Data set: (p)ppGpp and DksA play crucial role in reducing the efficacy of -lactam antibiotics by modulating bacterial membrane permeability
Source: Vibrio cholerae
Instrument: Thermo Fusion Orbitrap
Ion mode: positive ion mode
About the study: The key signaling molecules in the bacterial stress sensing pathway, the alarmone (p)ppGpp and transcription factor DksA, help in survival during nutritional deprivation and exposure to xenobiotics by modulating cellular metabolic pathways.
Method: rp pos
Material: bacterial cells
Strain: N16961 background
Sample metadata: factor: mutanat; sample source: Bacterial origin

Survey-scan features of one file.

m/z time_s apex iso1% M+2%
179.1058 143 5.8e3 - -
160.0969 143 5.2e3 - -
189.0006 143 5.0e3 - -
205.1224 143 4.6e3 - -
142.1308 143 3.5e3 - -
118.0945 143 3.2e3 - -
81.0172 143 2.6e3 - -
257.2475 144 2.5e4 - -
110.1046 144 7.5e3 - -
166.0944 144 6.6e3 - -
303.1553 144 6.1e3 - -
594.1582 144 4.6e3 - -
279.2725 144 4.5e3 - -
211.1330 144 4.0e3 - -
201.1122 144 3.7e3 - -
85.0650 146 1.7e4 - -
106.9921 146 1.1e4 - -
267.0588 146 1.1e4 - -
375.1017 146 4.8e3 - -
272.2302 146 4.7e3 - -
72.0891 146 4.7e3 - -
272.2667 146 3.8e3 - -
225.1487 146 3.7e3 - -
242.2197 146 3.7e3 - -
253.1800 146 3.3e3 - -
275.1602 148 8.7e3 - -
125.1326 148 7.9e3 - -
245.0769 148 7.1e3 - -
241.1799 148 6.4e3 - -
464.1307 148 4.6e3 - -
116.0166 148 4.2e3 - -
306.2428 148 4.0e3 - -
91.0544 148 4.0e3 - -
106.0042 148 3.6e3 - -
174.0762 148 3.4e3 - -
199.2057 150 1.4e4 - -
284.2666 150 9.5e3 - -
535.1885 150 8.3e3 - -
135.9454 150 8.2e3 - -
211.2057 150 6.8e3 - -
165.1638 150 6.3e3 - -
107.0010 150 5.3e3 - -
286.2823 150 4.7e3 - -
158.0029 150 4.6e3 - -
187.0965 150 4.6e3 - -
158.1257 150 3.8e3 - -
152.9975 151 1.2e4 - -
107.0493 151 7.2e3 - -
90.0632 151 5.4e3 - -
143.9591 151 4.7e3 - -
195.9666 151 3.7e3 - -
145.1224 153 2.4e4 - -
205.1951 153 2.1e4 21 -
213.1486 153 5.8e3 - -
241.2050 153 4.2e3 - -
207.1592 153 3.6e3 - -
175.1114 153 3.5e3 - -
125.0711 153 3.3e3 - -
144.1465 153 2.7e3 - -
255.2683 155 1.1e4 - -
239.0950 155 8.0e3 - -
176.9845 155 5.2e3 - -
229.1436 155 3.2e3 - -
165.0547 157 2.2e4 - -
136.0758 157 1.6e4 - -
229.2162 157 1.2e4 - -
141.0910 157 1.1e4 - -
256.2353 157 1.0e4 - -
374.1031 157 8.7e3 - -
183.1016 157 7.8e3 - -
107.9506 157 4.6e3 - -
239.1491 157 4.6e3 - -
203.1431 157 4.2e3 - -
95.0493 157 4.0e3 - -
237.2213 158 1.3e4 - -
227.9383 158 9.6e3 - -
164.9481 158 9.1e3 - -
123.0442 158 7.6e3 - -
139.1393 158 5.9e3 - -
297.2789 158 5.5e3 - -
394.3471 158 4.7e3 - -
93.0128 158 4.6e3 - -
442.3013 158 4.1e3 - -
105.0034 160 2.5e4 - -
167.9716 160 8.0e3 - -
258.2510 160 5.1e3 - -
105.9349 160 4.7e3 - -
139.0391 160 4.1e3 - -
289.2374 160 3.8e3 - -
243.1956 160 3.8e3 - -
81.0449 160 3.2e3 - -
251.2007 160 3.2e3 - -
249.1850 162 1.7e4 - -
356.0692 162 1.2e4 - -
132.9983 162 1.0e4 - -
357.0670 162 9.4e3 - -
97.0285 162 5.7e3 - -
103.0391 162 5.2e3 - -
376.2596 162 3.9e3 - -
617.1979 162 3.2e3 - -
